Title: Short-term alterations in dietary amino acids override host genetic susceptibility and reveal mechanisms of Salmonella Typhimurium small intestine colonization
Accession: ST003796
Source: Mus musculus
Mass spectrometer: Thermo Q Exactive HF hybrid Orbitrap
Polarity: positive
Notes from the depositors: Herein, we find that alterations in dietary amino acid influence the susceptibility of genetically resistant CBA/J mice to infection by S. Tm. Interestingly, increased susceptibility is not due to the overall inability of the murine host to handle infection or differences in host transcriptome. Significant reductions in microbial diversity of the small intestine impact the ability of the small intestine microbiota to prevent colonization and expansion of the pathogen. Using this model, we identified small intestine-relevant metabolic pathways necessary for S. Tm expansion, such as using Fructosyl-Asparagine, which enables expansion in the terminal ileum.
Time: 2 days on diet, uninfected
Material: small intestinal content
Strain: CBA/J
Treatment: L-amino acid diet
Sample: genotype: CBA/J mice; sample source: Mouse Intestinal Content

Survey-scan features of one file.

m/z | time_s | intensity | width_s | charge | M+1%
548.325 | 112 | 1.0e6 | 6 | - | -
218.212 | 112 | 9.0e5 | 4 | 1 | 13
130.159 | 113 | 1.6e6 | 2 | - | -
642.421 | 113 | 1.3e6 | 7 | 1 | 41
514.184 | 113 | 7.6e5 | 4 | - | -
92.037 | 113 | 7.6e5 | 16 | - | -
538.266 | 113 | 4.5e5 | 4 | 1 | 32
428.301 | 113 | 3.5e5 | 5 | - | -
292.166 | 113 | 1.9e6 | 6 | - | -
330.264 | 113 | 4.1e5 | 4 | - | -
744.389 | 113 | 3.7e5 | 4 | 1 | 42
562.304 | 113 | 2.8e5 | 8 | 1 | 41
444.223 | 114 | 4.3e5 | 5 | - | -
570.327 | 114 | 3.7e5 | 5 | 1 | 35
283.175 | 114 | 6.7e5 | 7 | - | -
300.202 | 115 | 1.6e6 | 7 | 1 | 13
476.306 | 115 | 4.1e5 | 9 | - | -
239.149 | 115 | 3.2e6 | 7 | 1 | 12
256.175 | 115 | 1.3e6 | 8 | 1 | 12
344.228 | 115 | 9.2e5 | 8 | - | -
388.254 | 115 | 7.5e5 | 8 | 1 | 18
432.280 | 116 | 6.0e5 | 8 | - | -
240.180 | 116 | 3.3e5 | 7 | - | -
130.159 | 116 | 4.0e5 | 3 | - | -
520.332 | 116 | 2.9e5 | 8 | - | -
74.096 | 116 | 3.4e6 | 2 | - | -
615.429 | 116 | 1.0e6 | 7 | - | -
480.278 | 116 | 9.4e5 | 16 | - | -
212.149 | 116 | 7.6e5 | 7 | - | -
84.045 | 116 | 3.7e5 | 8 | - | -
74.096 | 118 | 3.3e6 | 2 | - | -
257.149 | 118 | 2.7e5 | 7 | - | -
614.426 | 118 | 2.7e6 | 7 | - | -
351.152 | 118 | 5.1e5 | 4 | 1 | 19
373.208 | 118 | 6.8e5 | 4 | 1 | 18
374.228 | 119 | 2.9e5 | 4 | 1 | 23
74.096 | 119 | 3.3e6 | 1 | - | -
151.097 | 119 | 1.9e6 | 2 | - | -
619.381 | 119 | 3.1e5 | 6 | - | -
315.134 | 119 | 3.3e5 | 10 | 1 | 18
